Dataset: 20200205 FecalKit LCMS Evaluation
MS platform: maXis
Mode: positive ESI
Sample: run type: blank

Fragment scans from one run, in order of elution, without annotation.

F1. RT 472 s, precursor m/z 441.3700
80.9228:84 121.0388:89 124.9972:82 135.0185:161 135.0934:100 137.0314:86 139.0534:98 164.0946:82 184.8675:102 233.1362:100 233.1693:84 246.1775:84 275.1855:86 287.2240:141 334.8133:93 439.2164:284 439.2838:114 441.3654:999

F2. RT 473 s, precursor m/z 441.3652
95.0586:31 123.0514:28 123.0920:38 154.9976:44 163.1257:32 175.0919:32 187.1287:32 189.1417:51 195.0832:33 219.1124:39 287.2217:44 332.1707:29 341.2921:28 394.2240:37 395.1614:30 439.1943:101 439.2183:73 441.3662:999

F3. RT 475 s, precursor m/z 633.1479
125.0698:130 141.0697:153 170.9751:123 192.9945:127 206.0408:143 215.1287:137 223.0812:117 255.1339:150 283.0330:160 285.9990:123 295.1064:150 343.2159:133 352.1803:123 453.2218:146 509.3136:160 598.8885:143 631.4335:146 633.1489:999

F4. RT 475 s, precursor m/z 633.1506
137.0719:48 177.0700:111 183.0892:51 207.0118:52 224.0461:52 235.1130:60 238.8390:47 265.1268:60 313.8894:47 359.1274:77 371.0900:57 424.7114:57 430.9698:56 447.3459:48 463.2206:47 503.3759:59 631.5477:48 633.1512:999

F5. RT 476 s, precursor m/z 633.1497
223.0518:19 224.0483:20 228.0246:19 244.8869:16 250.9483:18 266.9156:17 269.8077:14 292.2880:18 349.1982:14 351.1404:16 372.0861:18 391.0861:17 421.7473:14 617.4804:14 630.4761:20 631.1935:14 631.4442:14 633.1519:999

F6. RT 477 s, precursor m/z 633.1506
149.1084:7 163.1287:8 208.0155:10 223.0447:9 224.0417:8 270.9887:7 286.9951:8 295.1829:8 299.0715:11 341.0185:7 355.0634:9 357.0552:10 373.0922:14 430.0870:8 446.1095:8 447.1131:12 617.4659:10 633.1495:999

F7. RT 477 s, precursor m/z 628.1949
190.9832:287 208.0133:287 223.0475:999 225.0251:370 266.9878:958 281.0381:429 282.0376:400 285.0062:358 286.9966:337 297.0715:479 299.0482:341 355.0612:849 356.0599:828 356.9790:291 371.0934:958 372.0952:599 373.0919:649 445.1221:358

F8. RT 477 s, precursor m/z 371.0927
82.9134:130 91.0275:173 115.0521:100 124.0626:105 153.0117:96 184.8768:102 235.2004:123 251.1072:100 281.0378:96 285.0003:341 285.9977:380 309.1479:112 355.0590:999 356.0654:498 357.0605:184 369.1809:162 369.4222:148 371.0962:134

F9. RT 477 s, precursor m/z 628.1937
149.0201:95 207.0143:149 223.0483:275 225.0263:169 225.0472:100 266.9862:221 281.0372:141 282.0390:105 284.9977:113 297.0678:118 299.0515:121 355.0606:606 356.0617:161 359.0229:265 371.0924:999 372.0914:465 373.0916:169 445.1118:137

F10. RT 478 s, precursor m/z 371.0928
75.0161:152 80.9177:97 124.0632:99 124.0967:97 164.0707:118 224.9988:97 250.9517:112 268.9705:165 281.1323:167 282.0373:204 285.9976:110 312.1436:115 329.2363:107 355.0587:999 356.0681:233 369.1806:275 369.4181:112 371.0977:105

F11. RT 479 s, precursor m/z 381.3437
83.0526:79 85.0715:79 91.0277:74 95.0559:127 133.0766:89 145.0766:372 155.0188:85 157.0802:94 159.0970:187 174.1138:87 177.1422:79 212.1889:79 227.0219:100 303.1493:77 365.2951:98 379.1664:100 379.1964:117 381.3481:999

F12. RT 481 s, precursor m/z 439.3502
78.0228:82 95.0572:120 99.0161:80 111.0488:67 121.0381:147 121.0733:80 185.1121:63 190.1096:94 233.1791:86 257.2050:86 302.2139:63 328.2581:145 333.1559:71 437.1741:96 437.2392:151 437.2824:114 437.3814:67 439.3491:999

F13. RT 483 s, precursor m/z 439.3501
123.0493:157 125.0678:125 132.8837:170 137.0325:112 149.1042:195 154.9462:128 182.9910:125 184.8666:112 189.1045:125 233.1443:141 243.0547:128 250.0958:122 256.8138:147 270.2063:125 315.1928:154 321.2137:128 437.3019:170 439.3530:999

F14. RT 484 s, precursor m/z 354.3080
76.9736:116 94.9866:83 97.0725:87 99.0344:79 101.0150:80 113.0499:146 131.0623:147 135.0609:96 147.0615:156 275.1931:75 295.2643:101 313.2812:473 318.7634:80 331.2930:999 332.2922:268 333.3003:79 349.3012:98 354.3119:605

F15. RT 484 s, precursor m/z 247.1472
83.0285:43 124.0620:999 125.0644:122 148.0645:149 165.0940:40 189.1008:39

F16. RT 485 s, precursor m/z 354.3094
74.9936:241 76.9699:102 77.9716:76 89.0108:137 99.0361:215 123.0581:104 129.0474:220 139.0686:83 223.0837:81 295.2668:244 313.2786:583 330.8749:81 331.2907:999 332.2982:269 333.2958:155 349.3171:76 352.2425:104 354.3114:708

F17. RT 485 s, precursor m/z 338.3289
80.9154:95 81.0412:134 83.0554:74 95.0532:83 97.0707:173 111.0945:85 119.0570:95 128.0797:76 147.0907:76 185.8158:71 193.0667:76 218.0999:71 251.2201:83 304.3028:99 321.3136:179 322.3118:94 336.2173:69 338.3290:999

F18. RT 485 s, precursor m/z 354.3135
74.9933:130 76.9742:179 97.0713:191 99.0324:431 101.0133:140 111.0366:171 113.0518:145 129.0486:125 252.2207:120 295.2698:240 313.2815:414 331.2916:999 332.2916:419 333.2998:267 335.1617:118 349.3096:137 352.1711:169 354.3104:757

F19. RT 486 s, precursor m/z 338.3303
97.0737:93 109.0748:89 114.0658:71 118.9839:72 121.0760:129 123.0201:72 123.0929:98 125.0719:72 152.1265:99 205.1795:120 242.2332:75 256.2495:78 278.1353:93 283.1021:75 298.9271:69 303.2952:138 321.2993:149 338.3331:999

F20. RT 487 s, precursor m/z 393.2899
99.0195:52 118.9489:52 121.0386:48 152.0973:51 163.0549:61 169.0306:50 208.8694:65 225.0537:63 275.1512:54 300.8033:69 327.1357:46 335.1722:63 353.2761:51 353.8358:66 358.2010:60 391.2208:70 391.2704:54 393.2920:999

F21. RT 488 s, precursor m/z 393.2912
80.9169:25 119.0588:15 123.1008:15 131.0630:15 148.9992:107 150.0023:19 151.0076:21 233.1372:19 242.8305:23 245.0999:15 249.0983:15 254.9631:15 274.1256:22 319.1201:17 358.0042:16 375.2177:16 390.0635:18 393.2893:999

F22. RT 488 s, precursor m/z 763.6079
111.0214:89 143.0824:94 146.0706:114 198.8422:92 265.1255:109 306.0881:97 308.1705:92 342.8101:97 356.1334:131 376.7430:89 393.2920:999 394.2956:419 395.2156:107 447.9095:104 558.3231:89 597.4114:107 719.0352:97 723.0538:97

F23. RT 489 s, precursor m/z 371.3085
101.0312:270 102.0333:40 111.0177:245 114.1083:52 129.0300:999 139.0510:54 147.0420:174 148.0481:88 192.1606:40 202.8503:63 221.0934:40 259.1479:56 259.1760:64 328.7139:76 355.0729:42 369.1912:118 369.2817:49 369.4290:66

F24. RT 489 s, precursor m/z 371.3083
91.0278:62 101.0316:238 111.0166:294 129.0298:999 130.0329:94 147.0442:294 162.8808:60 176.9854:40 178.0869:40 205.0294:56 211.0810:45 241.1656:148 259.1759:67 264.1165:42 266.9780:39 333.0856:39 369.1831:92 369.4169:47

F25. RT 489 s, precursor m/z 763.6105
123.0293:40 180.1005:47 184.8702:68 215.0704:41 232.1100:48 280.1528:40 315.1326:54 351.2769:42 392.0230:53 393.2908:999 393.8663:48 394.2919:421 395.2958:106 491.3947:41 593.1688:41 599.4323:44 761.1729:43 761.2969:40

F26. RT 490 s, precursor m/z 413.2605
80.9200:62 135.0981:39 137.0348:60 154.0289:39 163.1252:48 177.1055:44 209.0549:42 211.0728:41 301.1245:175 302.1321:39 314.1797:39 342.7614:38 354.1952:53 380.3320:38 385.0889:42 395.3849:53 397.3623:51 413.2614:999

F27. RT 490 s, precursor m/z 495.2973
99.0911:49 123.0530:36 137.0729:36 165.0344:40 235.0821:50 237.0917:38 253.0836:43 256.2889:43 279.1047:57 335.2184:38 347.7754:34 363.2873:38 368.1721:41 444.3887:36 492.7388:40 493.2201:37 493.2786:59 495.2977:999

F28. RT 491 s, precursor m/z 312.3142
83.0531:13 88.0456:67 102.0615:14 133.0825:13 149.1085:15 169.0867:14 173.1107:14 179.9277:14 181.0634:33 197.0615:13 203.1676:17 221.1017:15 242.8288:19 253.0919:15 272.8582:13 277.1352:13 310.2992:94 312.3156:999

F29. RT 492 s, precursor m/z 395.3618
80.9181:71 81.0377:157 95.0555:74 97.0717:124 125.0707:106 133.0798:117 145.0789:77 174.1165:108 182.8723:59 213.1439:122 265.0918:88 267.0883:61 269.0038:74 290.2831:75 313.2787:71 393.2141:167 393.2912:130 395.3568:999

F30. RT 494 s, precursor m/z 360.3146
80.9153:46 82.9119:131 90.9487:63 111.0559:65 137.0372:68 152.0549:42 184.8607:42 203.9853:49 226.9330:49 294.2329:46 301.1144:42 301.1635:62 304.9686:43 321.2016:72 326.7968:43 343.1516:39 343.2621:51 360.3152:999

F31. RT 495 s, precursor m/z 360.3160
80.9193:72 90.9459:65 138.8853:78 140.0441:70 148.9992:70 158.9415:65 180.8682:43 184.8725:188 193.0054:57 225.9952:45 275.1771:51 298.8439:49 303.1402:55 313.9657:92 323.1404:65 335.8099:45 342.8102:68 360.3164:999

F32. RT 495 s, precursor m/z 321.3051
81.0386:71 85.0318:78 97.0723:75 99.0490:71 100.0897:71 111.0881:75 123.0956:88 123.9177:75 135.0938:69 148.0301:93 151.1286:95 163.1271:88 191.0841:69 265.0887:78 275.1367:71 279.1059:76 303.3027:88 321.3077:999

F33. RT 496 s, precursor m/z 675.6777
83.0182:41 97.0736:44 123.0939:66 124.0624:35 128.0821:50 129.9114:39 135.0907:78 139.0867:36 195.0810:49 249.0200:37 267.1156:37 303.2881:37 321.3050:141 338.3329:999 339.3365:279 340.3513:45 343.1292:45 523.4656:36

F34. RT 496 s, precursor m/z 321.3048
81.0397:121 83.0544:115 93.9146:108 95.0562:204 97.0756:134 111.0875:115 135.0995:134 137.1149:127 139.0208:153 164.0583:105 183.0435:121 185.1335:197 233.2116:111 240.9488:156 263.1091:124 264.2616:121 303.2916:216 321.3022:999

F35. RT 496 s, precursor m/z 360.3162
80.9172:121 101.0306:60 111.0535:56 139.0490:44 141.0672:44 158.9385:52 203.9882:44 219.0085:49 227.0037:45 229.0009:56 242.8361:55 288.8678:57 301.1081:44 303.1467:48 317.1265:47 340.9332:52 341.3477:53 360.3165:999

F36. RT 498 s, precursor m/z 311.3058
80.9213:577 81.0369:915 83.0559:830 86.0323:492 97.0723:450 116.0841:422 123.0897:577 143.0779:549 179.0491:436 181.0598:422 184.9709:535 207.0840:633 215.0184:690 256.1072:450 268.9385:408 275.2619:999 276.2584:633 293.2646:732

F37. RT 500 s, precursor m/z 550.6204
80.9176:79 124.0573:62 184.9545:77 191.0495:60 249.1027:77 258.1226:77 275.1338:63 298.3362:218 299.3445:134 397.3380:59 433.0965:62 491.3725:83 493.1941:70 499.4601:60 531.4865:60 547.3726:111 548.1091:73 550.6257:999

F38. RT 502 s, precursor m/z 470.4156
106.0567:67 128.9310:39 158.0974:39 162.8873:45 177.1119:47 178.8634:40 227.1812:76 251.0888:51 270.2309:999 271.2330:99 272.2408:40 283.9458:42 284.7912:45 288.2408:103 289.2389:41 295.1423:52 334.1656:40 367.1230:38

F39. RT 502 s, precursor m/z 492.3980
123.0151:48 156.9250:61 162.8910:51 164.0565:44 169.0698:54 172.8401:48 181.0587:51 207.1557:49 226.1993:43 267.1057:49 270.2298:999 271.2293:183 279.0842:53 351.1302:54 373.3433:41 379.8022:44 473.3206:41 492.3991:671

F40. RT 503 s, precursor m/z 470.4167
227.1819:33 270.2296:999 271.2336:227 288.2428:100 470.4182:79

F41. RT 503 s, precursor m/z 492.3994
226.1976:67 270.2287:999 271.2325:183 492.3978:902

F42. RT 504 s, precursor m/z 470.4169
226.1988:37 227.1846:47 270.2292:999 271.2328:205 288.2422:107 470.4165:87

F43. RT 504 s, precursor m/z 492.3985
226.1982:40 270.2289:999 271.2344:143 272.2373:31 492.3991:818

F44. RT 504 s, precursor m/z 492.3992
195.0464:29 226.2024:55 270.2295:944 271.2339:165 451.3520:41 489.3346:29 490.4270:46 492.3996:999

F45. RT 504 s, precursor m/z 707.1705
137.1066:10 149.0229:14 205.1396:11 208.0178:16 224.0503:15 315.0857:10 355.0672:13 356.0607:16 357.0529:16 369.1520:10 371.1674:11 372.0935:13 373.0967:25 445.1063:11 447.1142:18 703.4745:12 704.4958:16 707.1703:999

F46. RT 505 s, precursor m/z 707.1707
207.0188:17 225.0424:10 268.9799:9 281.0336:8 283.0358:10 284.8075:12 299.0728:13 342.0089:10 355.0608:9 356.0581:7 357.0558:12 371.0939:12 372.0932:23 373.0810:17 431.0805:11 447.1164:20 705.5554:10 707.1710:999

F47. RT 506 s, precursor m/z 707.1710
223.0429:18 224.0434:10 225.0302:9 274.1142:8 281.0353:18 299.0678:9 355.0599:9 356.0610:24 373.0885:16 375.1016:9 431.0861:11 432.0783:8 447.1135:19 448.1030:10 449.1163:10 640.8516:8 705.5426:10 707.1705:999

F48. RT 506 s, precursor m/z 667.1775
149.0232:175 165.9286:175 221.0636:317 281.0382:199 284.9958:192 295.0908:206 299.0497:277 300.0447:213 341.0095:550 342.0092:263 357.0622:263 359.0211:874 360.0102:175 361.0149:358 371.1047:189 429.0831:999 430.0790:432 431.0796:483

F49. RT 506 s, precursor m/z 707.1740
111.0897:18 115.0428:20 207.0140:23 207.0823:29 342.7781:19 355.0563:21 359.0480:25 371.0897:29 373.0880:28 379.2642:18 431.0808:20 446.1137:20 448.1193:27 677.8542:20 704.3583:21 704.5455:23 705.5156:38 707.1699:999

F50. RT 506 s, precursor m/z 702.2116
167.0384:271 223.0452:310 225.0232:320 266.9797:534 268.9734:247 281.0366:441 297.0685:470 299.0516:659 309.1520:242 355.0612:999 356.0604:407 371.1008:388 372.0990:461 445.1181:364 446.1117:441 447.1331:315 616.5031:247 699.5439:247

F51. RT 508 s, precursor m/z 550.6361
115.0514:44 119.0597:34 175.0130:31 249.0877:33 251.1175:55 279.1036:30 283.2593:40 291.1122:40 298.3335:86 299.3514:43 361.0868:34 365.1415:30 382.9559:34 520.9129:33 547.2976:33 548.2703:72 548.4778:33 550.6283:999

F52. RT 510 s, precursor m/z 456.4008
80.9151:221 85.0335:136 88.9509:146 107.0636:109 121.9876:104 137.0322:216 142.0983:456 181.9299:115 184.8691:117 195.1087:104 215.1021:112 268.0923:157 283.2456:469 343.0295:133 356.3062:123 397.3777:101 454.2581:146 456.4035:999

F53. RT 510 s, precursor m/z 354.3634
81.0389:56 123.0587:121 158.9482:53 167.0477:51 179.1264:62 181.0686:56 208.1267:62 226.9397:88 235.1160:53 240.1785:59 266.9926:56 285.2837:66 297.1169:53 310.1575:59 317.3075:53 336.2016:61 352.3561:94 354.3665:999

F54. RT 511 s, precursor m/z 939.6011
123.0545:92 165.0290:120 181.0658:116 182.0651:76 257.2123:82 287.0940:74 315.1379:78 326.0943:78 362.1340:86 409.1890:116 441.0947:82 553.1144:86 657.3262:80 735.1871:98 783.3741:80 937.5696:155 937.8908:84 939.6009:999

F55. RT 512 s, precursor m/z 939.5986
263.1124:69 282.8092:84 297.1142:78 329.1518:134 398.2958:84 410.9137:71 478.4321:106 479.1731:73 492.2242:78 544.6344:82 556.8676:75 605.2312:99 661.5597:73 676.9784:75 907.5336:73 919.8337:73 937.6055:281 939.6038:999

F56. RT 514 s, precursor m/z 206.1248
83.0279:218 90.9479:93 124.0610:154 125.0439:90 138.0333:96 147.0430:117 148.0664:105 165.0923:999 166.0765:265 189.0559:119

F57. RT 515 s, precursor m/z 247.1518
124.0614:999 125.0672:104 148.0640:65 165.0887:43 189.0999:31 247.1519:116

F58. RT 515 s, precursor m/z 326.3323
97.0714:98 113.0304:84 139.0457:142 139.0866:72 164.0578:74 179.0609:88 181.0589:86 184.8727:93 193.0628:114 198.8470:86 200.1837:81 261.8849:84 263.8773:153 264.0780:91 273.0220:77 307.2163:84 324.3172:209 326.3276:999

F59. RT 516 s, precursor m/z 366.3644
80.9171:264 123.0146:119 139.0514:79 139.1268:69 142.0238:64 155.0828:87 163.0502:145 193.0675:74 198.8414:66 209.0614:93 212.1740:74 214.9962:74 237.0922:97 284.2831:334 284.7778:71 307.1048:68 311.1171:76 366.3636:999

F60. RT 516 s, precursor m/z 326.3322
123.0185:64 151.0592:75 154.1007:64 165.0592:77 179.0533:62 179.0845:66 206.8803:58 230.8545:54 253.0899:148 253.2627:54 261.8786:71 267.1035:144 284.2957:67 297.1261:64 297.1582:60 297.2758:62 323.3268:94 326.3320:999

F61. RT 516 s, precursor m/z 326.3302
90.9468:50 95.0551:63 123.0144:60 124.0917:63 168.0823:55 179.1209:69 184.8687:52 197.0607:50 204.0862:53 204.1266:50 242.8269:61 264.8786:71 269.1627:66 273.1627:61 285.0628:60 310.1768:53 324.3201:63 326.3308:999

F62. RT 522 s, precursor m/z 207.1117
118.9227:210 120.0503:121 124.0641:392 133.0411:320 148.0606:430 149.0338:458 152.0478:149 164.9584:320 165.0614:215 165.0923:999 166.0770:552 191.1273:177

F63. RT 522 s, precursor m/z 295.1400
81.0381:113 82.9139:176 90.9468:137 93.0042:101 107.9433:106 111.0907:166 123.0163:113 133.1097:89 158.9459:169 165.0354:89 196.1495:82 234.1050:156 235.1205:282 237.0944:180 237.1256:104 237.2381:94 293.1505:96 295.1400:999

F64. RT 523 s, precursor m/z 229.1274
82.9158:414 96.0606:573 109.0726:256 119.0330:378 126.9474:414 128.0582:487 131.9379:426 148.0647:999 149.0669:402 156.9505:560 184.8698:353 200.9604:305 210.1812:378 211.1413:597 229.1253:914

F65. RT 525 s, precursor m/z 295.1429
97.0729:69 123.0159:60 124.0250:75 126.1008:62 138.0457:69 152.0205:90 153.0276:62 195.0795:56 205.0681:75 207.0841:58 221.1018:90 226.9381:60 237.0952:293 261.1362:75 267.1476:58 293.1039:153 293.1563:192 295.1399:999

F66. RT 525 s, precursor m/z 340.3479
80.9154:44 81.0395:63 83.0554:89 85.0696:45 95.0566:81 97.0714:60 107.0576:39 111.0519:47 111.0900:66 121.0754:59 135.0925:49 212.1858:39 303.2994:43 304.3011:62 321.3062:190 322.3041:81 338.3327:999 340.3460:378

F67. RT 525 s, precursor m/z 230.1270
82.0414:530 84.0608:817 135.0935:469 148.0625:999 149.0680:712 170.1035:590 172.0743:560 184.8663:439 190.0924:530

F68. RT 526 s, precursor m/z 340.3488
83.0541:107 95.0569:84 97.0723:75 100.0467:62 107.0563:40 109.0740:39 111.0539:40 111.0892:71 114.0644:52 121.0766:79 149.1149:38 254.2348:57 282.2668:60 303.2935:96 321.3035:316 322.3089:108 338.3332:999 340.3498:668

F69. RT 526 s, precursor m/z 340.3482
81.0384:35 83.0546:48 95.0571:28 97.0717:41 111.0904:54 114.0637:53 128.0817:25 129.0855:27 135.0934:28 139.0879:37 149.1088:26 303.2950:71 321.3041:191 322.3062:41 338.3323:824 340.3476:999

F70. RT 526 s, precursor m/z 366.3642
80.9155:101 83.0995:77 138.8824:81 142.9116:97 149.1087:92 177.0703:93 193.0661:163 206.8734:101 209.0588:77 212.9944:77 224.0890:81 237.1080:139 277.1620:110 279.1208:77 311.1320:82 349.3250:114 364.2454:114 366.3667:999

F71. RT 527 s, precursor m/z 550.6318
95.0543:27 123.0157:22 179.0444:22 193.0645:48 251.1069:22 271.1028:38 277.0395:28 298.3352:126 309.1528:28 345.1154:33 353.2546:22 379.8069:24 385.1615:23 531.4085:22 547.3461:32 548.2658:24 548.3265:25 550.6276:999

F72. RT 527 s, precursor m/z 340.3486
83.0550:32 97.0352:21 97.0720:55 102.0632:19 107.0586:25 109.0741:36 111.0529:19 114.0633:32 125.0704:26 135.0924:28 139.1246:21 226.1985:21 303.2948:63 321.3054:105 322.3081:29 323.3136:19 338.3308:401 340.3484:999

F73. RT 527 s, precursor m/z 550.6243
82.9118:25 83.0509:18 97.0339:18 164.0522:18 237.0937:23 251.2291:19 265.1189:22 269.1216:28 292.0473:18 298.3360:35 327.1321:18 359.8516:21 363.1690:18 384.8932:19 415.1858:26 493.2499:27 519.2430:27 550.6270:999

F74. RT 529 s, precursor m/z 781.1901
184.8697:235 226.0284:94 227.0594:92 254.7922:112 267.1123:92 269.1007:99 272.9878:123 300.0443:116 341.0043:112 371.0979:125 376.8469:125 396.2572:92 450.2035:94 510.3868:94 662.4221:154 664.1479:97 779.5978:140 781.1923:999
